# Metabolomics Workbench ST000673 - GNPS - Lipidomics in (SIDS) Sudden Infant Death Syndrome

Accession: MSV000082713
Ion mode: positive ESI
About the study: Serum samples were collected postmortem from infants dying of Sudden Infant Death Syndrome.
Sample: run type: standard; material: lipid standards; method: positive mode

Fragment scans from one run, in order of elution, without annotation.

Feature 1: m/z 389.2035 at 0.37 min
(88.1096, 100),(104.9880, 16),(129.0488, 3),(186.9877, 21),(225.0997, 11),(262.9710, 30),(263.0086, 7),(268.9871, 33),(307.1009, 11),(307.1489, 3),(328.9629, 6),(329.0835, 5),(344.9726, 45),(345.0078, 9),(372.2137, 15),(372.3049, 9)

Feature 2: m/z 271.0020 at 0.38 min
(62.9837, 16),(104.9922, 49),(106.9975, 28),(123.0819, 8),(128.9520, 26),(133.0980, 7),(135.0018, 3),(144.9835, 16),(144.9901, 4),(158.0843, 4),(186.9920, 36),(187.9983, 9),(188.9985, 90),(189.0489, 37),(189.0901, 9),(197.0747, 3),(202.9652, 3),(210.9533, 2),(210.9640, 11),(211.1003, 3),(211.1403, 10),(226.9877, 64),(271.0013, 100)

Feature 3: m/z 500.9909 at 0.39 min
(104.9903, 9),(104.9977, 5),(164.9206, 2),(172.9778, 5),(173.0233, 2),(186.9951, 52),(247.0084, 3),(254.9810, 40),(262.9793, 3),(268.9989, 100),(322.9146, 7),(336.9960, 6),(337.0663, 7),(350.9866, 3),(351.0063, 7),(380.9304, 9),(404.9196, 11),(411.0018, 4),(418.9882, 48),(432.9969, 16),(433.0143, 9),(440.9639, 4),(441.0025, 2),(486.9168, 10),(487.0062, 5),(500.9948, 86)

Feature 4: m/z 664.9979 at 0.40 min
(104.9910, 8),(128.9516, 8),(186.9950, 25),(254.9781, 10),(254.9895, 8),(262.9827, 2),(268.9963, 74),(346.9788, 2),(350.9984, 10),(418.9878, 27),(432.9949, 4),(433.0140, 7),(462.9216, 7),(500.9891, 47),(514.9841, 10),(515.0137, 37),(526.8903, 10),(552.8766, 8),(582.9984, 8),(586.8317, 8),(597.0476, 3),(604.9061, 11),(604.9818, 8),(620.9490, 5),(664.9971, 100)

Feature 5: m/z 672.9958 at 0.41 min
(262.9826, 30),(344.9850, 100),(426.9897, 18),(508.9904, 72),(590.9888, 9),(591.0130, 7),(654.9445, 2),(672.9979, 64)

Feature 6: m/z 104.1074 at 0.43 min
(58.0681, 18),(59.0774, 2),(60.0841, 25),(104.1086, 100)

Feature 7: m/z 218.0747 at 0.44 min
(54.9901, 5),(55.0581, 3),(59.0656, 2),(67.0552, 2),(77.0420, 4),(81.0725, 4),(98.9762, 100),(101.0587, 5),(104.9932, 57),(119.0842, 4),(129.0538, 8),(136.0725, 24),(137.0973, 8),(140.0023, 30),(141.0555, 5),(141.0865, 2),(143.1114, 3),(158.0135, 26),(158.9948, 43),(159.0306, 13),(159.0685, 3),(165.0969, 6),(165.1228, 3),(183.1005, 18),(183.1367, 6),(200.0241, 12),(200.0545, 7),(201.0714, 4),(201.1121, 22),(201.1425, 6),(218.0761, 32)

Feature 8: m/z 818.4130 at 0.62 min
(119.0855, 10),(135.0806, 3),(267.1210, 2),(281.1396, 5),(387.1798, 26),(404.2064, 15),(415.2102, 100),(432.2375, 54),(818.4103, 32)

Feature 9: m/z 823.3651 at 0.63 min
(409.1620, 29),(437.1935, 100),(823.3661, 29)

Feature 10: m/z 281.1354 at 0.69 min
(69.0377, 18),(91.0590, 13),(98.9740, 11),(98.9779, 17),(100.9727, 34),(107.0844, 23),(119.0819, 17),(121.0999, 13),(127.0814, 10),(135.0806, 100),(138.0313, 9),(145.0888, 9),(147.0619, 13),(149.0211, 8),(149.0374, 9),(150.0281, 36),(151.0281, 20),(152.0628, 10),(158.9053, 15),(160.9928, 41),(180.0816, 8),(180.1167, 8),(181.9526, 8),(185.1469, 11),(189.1582, 8),(203.0569, 22),(207.0900, 15),(207.1297, 8),(220.9655, 11),(221.0601, 9),(222.1263, 9),(237.0154, 9),(239.1504, 31),(263.1946, 13),(264.1636, 25),(264.2283, 28)

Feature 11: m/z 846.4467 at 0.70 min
(119.0861, 11),(135.0789, 3),(281.1391, 5),(397.2039, 3),(415.2125, 100),(432.2382, 47),(846.4448, 37)

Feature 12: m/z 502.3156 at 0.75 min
(88.0769, 26),(88.1138, 100),(119.0852, 16),(135.0801, 3),(281.1386, 4),(415.2099, 36),(485.3533, 3)

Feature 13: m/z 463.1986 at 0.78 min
(59.0635, 38),(123.1144, 4),(207.0344, 4),(215.1308, 5),(250.1676, 1),(267.9975, 3),(296.8677, 7),(298.9547, 3),(298.9888, 8),(325.9859, 3),(340.8529, 7),(342.0189, 19),(380.9471, 9),(402.9675, 3),(403.0801, 7),(428.3013, 2),(430.0858, 21),(446.1403, 8),(463.1978, 100)

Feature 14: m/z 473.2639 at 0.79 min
(59.0638, 16),(331.1512, 1),(438.3006, 1),(473.2652, 100)

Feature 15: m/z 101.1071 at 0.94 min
(55.0588, 5),(56.0606, 6),(59.0629, 34),(59.0917, 1),(60.0482, 6),(83.0029, 1),(83.0841, 1),(84.0902, 12),(101.1091, 100)

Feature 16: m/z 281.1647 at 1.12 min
(57.0714, 6),(93.0339, 3),(121.0288, 9),(123.0372, 4),(136.0953, 3),(149.0231, 65),(150.0259, 58),(151.0279, 100),(161.0013, 19),(179.0822, 5),(203.0576, 3),(206.0876, 7),(207.0939, 7),(221.0246, 3),(225.1056, 3),(239.1511, 6),(281.1644, 59)

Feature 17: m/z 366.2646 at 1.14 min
(88.0778, 7),(88.1137, 100),(201.0463, 3),(279.0929, 11),(324.1977, 3),(324.9427, 3),(366.2680, 27)

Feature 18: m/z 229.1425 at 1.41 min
(55.0573, 18),(68.0597, 8),(69.0336, 4),(69.0712, 4),(84.0921, 13),(86.0258, 18),(88.1107, 22),(95.9657, 5),(105.0310, 20),(107.0863, 10),(110.1051, 5),(113.9509, 26),(124.0733, 5),(127.0839, 11),(127.9527, 67),(128.0688, 16),(138.1055, 22),(154.9676, 6),(154.9776, 30),(168.9779, 10),(173.1253, 6),(183.0935, 13),(187.1067, 13),(187.1389, 41),(194.1560, 100),(211.1401, 7),(212.1051, 21),(212.1740, 28)

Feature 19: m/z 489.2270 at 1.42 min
(105.0704, 31),(119.0544, 7),(325.0688, 4),(366.8827, 11),(392.3378, 6),(489.2277, 100)

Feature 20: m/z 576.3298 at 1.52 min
(88.0719, 1),(88.0818, 2),(88.1130, 22),(479.3883, 2),(489.2174, 3),(514.7619, 1),(516.8189, 2),(559.3891, 11),(576.3325, 100)

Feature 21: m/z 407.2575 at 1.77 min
(57.0718, 2),(84.0845, 1),(98.9854, 1),(109.1041, 1),(149.0278, 2),(155.0106, 25),(207.0296, 1),(207.0399, 1),(208.0318, 3),(223.0683, 4),(224.0645, 4),(253.2553, 3),(282.0503, 4),(346.9481, 1),(390.1180, 4),(407.2576, 100)

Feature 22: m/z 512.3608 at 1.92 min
(86.0973, 1),(89.0603, 1),(104.1071, 1),(105.1102, 1),(124.9999, 1),(133.0852, 2),(177.1122, 1),(184.0726, 25),(185.0757, 12),(186.0767, 8),(327.2012, 9),(329.2911, 1),(494.3491, 5),(495.3886, 2),(512.3604, 100)

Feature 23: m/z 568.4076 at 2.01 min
(104.1075, 2),(184.0732, 11),(492.3453, 7),(510.3560, 100),(568.4088, 13)

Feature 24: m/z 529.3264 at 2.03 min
(86.0967, 1),(104.1082, 8),(162.9446, 1),(181.0297, 1),(236.9853, 1),(240.0987, 2),(309.2068, 1),(316.9529, 1),(327.2956, 2),(346.9649, 1),(366.1926, 1),(433.1996, 1),(445.2048, 3),(489.2288, 2),(490.8011, 1),(492.2557, 1),(492.2788, 2),(492.3465, 12),(499.7954, 7),(500.2918, 1),(529.3312, 100)

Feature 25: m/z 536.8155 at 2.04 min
(104.1074, 9),(184.0766, 4),(237.0005, 2),(240.0946, 2),(240.1092, 1),(251.9827, 2),(255.0085, 2),(311.0274, 5),(423.8444, 2),(433.2745, 4),(434.2799, 2),(492.3480, 32),(493.3533, 2),(504.2061, 3),(507.2532, 16),(507.2768, 2),(508.2566, 2),(510.3556, 1),(527.8153, 3),(528.3270, 3),(536.8177, 100)

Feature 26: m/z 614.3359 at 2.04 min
(104.1076, 3),(429.2391, 5),(451.2191, 31),(473.2639, 35),(510.3445, 2),(511.3504, 3),(532.3362, 100),(552.3122, 3),(554.3169, 17),(584.2810, 3),(614.3354, 96)

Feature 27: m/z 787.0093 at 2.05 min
(473.2653, 26),(532.3396, 100),(533.3420, 10),(787.0135, 29)

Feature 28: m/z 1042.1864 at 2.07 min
(104.1079, 3),(473.2648, 26),(474.2705, 10),(532.3388, 100),(533.3433, 54),(1042.1871, 63)

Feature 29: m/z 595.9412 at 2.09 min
(104.1057, 9),(236.9891, 3),(243.9033, 2),(254.0041, 4),(280.0143, 4),(304.8867, 4),(358.8469, 3),(417.8534, 6),(451.2202, 3),(473.2526, 2),(473.2652, 3),(474.2682, 3),(475.8844, 9),(476.8567, 2),(476.8758, 16),(492.3391, 2),(492.3527, 6),(532.3410, 5),(535.7944, 2),(535.8225, 2),(535.8885, 100),(535.9278, 7),(536.8781, 4),(537.8774, 7),(548.3058, 4)

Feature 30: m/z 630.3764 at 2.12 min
(100.1132, 6),(104.1076, 2),(119.0854, 5),(133.0652, 2),(203.0047, 2),(235.1450, 1),(262.0818, 2),(263.1287, 3),(304.0272, 1),(307.1157, 1),(397.1921, 3),(411.1905, 3),(467.1642, 2),(473.2646, 11),(527.2050, 15),(531.2708, 19),(532.3363, 55),(570.2871, 2),(570.3069, 2),(630.3778, 100)

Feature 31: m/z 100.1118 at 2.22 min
(52.0043, 2),(53.0397, 4),(55.0578, 100),(58.0669, 3),(83.0875, 77),(100.1144, 70)

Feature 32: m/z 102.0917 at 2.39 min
(58.0684, 12),(60.0478, 100),(60.0846, 20),(72.0839, 2),(74.0988, 9),(102.0929, 61)

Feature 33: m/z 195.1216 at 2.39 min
(58.0690, 22),(71.9397, 40),(89.0611, 27),(98.9753, 43),(108.0539, 20),(112.9670, 30),(121.0980, 31),(135.0385, 11),(136.0475, 100),(153.0640, 12),(154.0014, 35),(158.9977, 66),(165.0659, 24)

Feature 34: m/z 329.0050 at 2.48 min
(80.9730, 5),(88.1156, 5),(98.9855, 100),(102.1261, 3),(141.1008, 3),(162.9315, 3),(174.9905, 34),(176.9868, 22),(197.0749, 4),(225.0446, 4),(245.1654, 3),(251.0004, 29),(252.9967, 43),(270.1460, 5),(312.1683, 4),(312.2356, 4),(312.3217, 3),(329.0075, 93)

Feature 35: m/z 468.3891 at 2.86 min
(89.0628, 13),(133.0869, 16),(151.1468, 3),(177.1124, 8),(195.1207, 3),(239.1575, 5),(283.1743, 84),(451.3479, 4),(451.3664, 19),(451.4015, 4),(468.3933, 100)

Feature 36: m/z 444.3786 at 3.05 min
(59.0633, 34),(59.0841, 1),(88.1143, 2),(100.1119, 1),(102.1277, 2),(121.0627, 2),(133.0871, 2),(147.0803, 1),(165.0918, 2),(185.1180, 4),(233.1903, 1),(309.2141, 3),(310.2087, 4),(310.2219, 1),(315.1795, 13),(399.2440, 2),(409.2841, 1),(427.2388, 1),(427.3070, 20),(427.3797, 5),(444.3803, 100)

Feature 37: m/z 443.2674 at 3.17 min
(309.2108, 91),(383.2483, 11),(443.2652, 100)

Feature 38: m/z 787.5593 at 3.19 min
(309.2108, 20),(383.2487, 9),(401.2563, 5),(443.2678, 91),(635.4946, 9),(653.5058, 9),(727.5403, 35),(787.5611, 100)

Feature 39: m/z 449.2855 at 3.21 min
(59.0634, 16),(104.9924, 6),(315.2272, 10),(367.2820, 100),(389.2617, 19),(449.2850, 49)

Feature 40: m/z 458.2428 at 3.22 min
(59.0604, 1),(88.1144, 3),(145.9769, 4),(187.9805, 3),(205.9975, 18),(322.1746, 1),(324.1867, 45),(327.2880, 26),(384.2241, 1),(398.2180, 10),(440.2329, 21),(458.2419, 100)
